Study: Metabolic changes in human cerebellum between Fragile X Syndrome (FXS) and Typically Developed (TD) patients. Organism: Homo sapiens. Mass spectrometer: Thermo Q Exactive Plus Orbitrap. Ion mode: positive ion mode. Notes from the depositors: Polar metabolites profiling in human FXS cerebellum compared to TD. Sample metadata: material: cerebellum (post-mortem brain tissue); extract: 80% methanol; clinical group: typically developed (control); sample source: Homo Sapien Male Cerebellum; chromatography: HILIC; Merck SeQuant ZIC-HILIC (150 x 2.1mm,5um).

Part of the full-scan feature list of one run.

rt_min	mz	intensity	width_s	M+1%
12.33	176.092	3.7e4	20	-
12.36	255.097	3.5e5	28	13
12.36	133.101	2.7e4	19	-
12.38	231.069	4.4e4	28	-
12.38	301.009	3.6e4	28	-
12.38	209.069	3.4e4	22	-
12.38	244.191	3.2e4	84	-
12.38	150.091	3.1e4	70	-
12.38	313.176	2.9e4	22	-
12.38	124.076	2.7e4	16	-
12.41	155.107	3.1e4	35	-
12.41	174.112	2.7e4	12	-
12.43	252.049	1.4e5	28	-
12.43	275.208	1.2e5	16	-
12.43	251.054	1.1e5	26	-
12.43	212.085	1.0e5	87	-
12.43	147.123	6.0e4	10	-
12.43	365.105	5.9e4	28	-
12.43	199.997	4.2e4	124	-
12.43	200.128	3.4e4	57	-
12.43	124.059	3.4e4	30	-
12.43	189.135	3.4e4	13	-
12.43	254.147	3.3e4	13	-
12.43	760.218	2.8e4	13	-
12.43	208.133	2.5e4	10	-
12.45	423.183	5.9e4	17	-
12.45	315.200	4.6e4	12	-
12.45	94.066	4.5e4	20	-
12.45	189.081	4.2e4	17	-
12.45	212.082	3.8e4	26	-
12.45	103.087	3.5e4	214	-
12.45	449.063	3.4e4	9	-
12.45	375.138	3.3e4	12	-
12.48	350.135	5.9e4	6	-
12.48	289.054	4.8e4	25	-
12.48	443.253	4.6e4	12	-
12.48	210.109	4.4e4	19	-
12.48	170.118	4.1e4	48	-
12.48	200.069	4.1e4	13	-
12.48	225.196	3.8e4	168	-
12.48	109.076	3.6e4	43	-
12.48	245.020	3.2e4	16	-
12.48	120.066	3.0e4	9	-
12.50	349.138	3.1e5	16	-
12.50	293.218	1.3e5	13	-
12.50	246.054	1.2e5	22	-
12.50	351.133	1.2e5	14	-
12.50	212.087	1.0e5	26	-
12.50	212.106	9.1e4	33	-
12.50	118.065	6.3e4	65	-
12.50	263.082	6.1e4	176	-
12.50	159.043	3.8e4	13	-
12.50	315.188	3.6e4	7	-
12.50	234.185	3.5e4	42	-
12.50	172.112	3.3e4	16	-
12.50	112.095	3.2e4	81	-
12.53	185.069	2.3e5	17	-
12.53	371.120	1.4e5	17	-
12.53	207.051	1.3e5	22	-
12.53	112.076	1.0e5	19	-
12.53	101.108	9.9e4	28	-
12.53	134.081	7.7e4	17	-
12.53	373.115	6.2e4	13	-
12.53	381.079	4.8e4	22	-
12.53	834.679	4.2e4	12	-
12.53	539.207	3.8e4	10	-
12.53	91.095	3.5e4	49	-
12.53	186.185	3.3e4	20	-
12.53	212.165	3.1e4	25	-
12.53	221.074	2.9e4	26	-
12.55	147.118	1.8e5	13	-
12.55	212.104	6.6e4	35	-
12.55	359.164	6.4e4	19	-
12.55	245.057	6.3e4	25	-
12.55	225.015	5.1e4	29	-
12.55	159.033	4.1e4	16	-
12.55	364.121	3.8e4	14	-
12.55	291.002	3.3e4	16	-
12.55	147.171	3.1e4	10	-
12.58	244.059	2.7e5	25	-
12.58	215.094	4.6e4	81	-
12.58	185.117	3.3e4	10	-
12.58	150.091	2.9e4	15	-
12.60	333.169	2.3e5	30	-
12.60	218.186	7.9e4	26	-
12.60	243.025	6.8e4	26	-
12.60	247.043	2.8e4	10	-
12.62	303.214	1.1e5	20	-
12.62	445.165	4.3e4	20	-
12.62	156.102	3.9e4	20	-
12.62	150.027	3.9e4	29	-
12.62	139.087	3.2e4	10	-
12.62	87.045	2.6e4	7	-
12.67	273.653	6.6e4	17	-
12.67	148.060	3.6e4	15	-
12.67	225.196	3.2e4	9	-
12.67	119.090	2.6e4	22	-
12.70	168.069	7.4e4	33	-
12.70	143.082	3.6e4	25	-
12.70	139.075	3.1e4	41	-
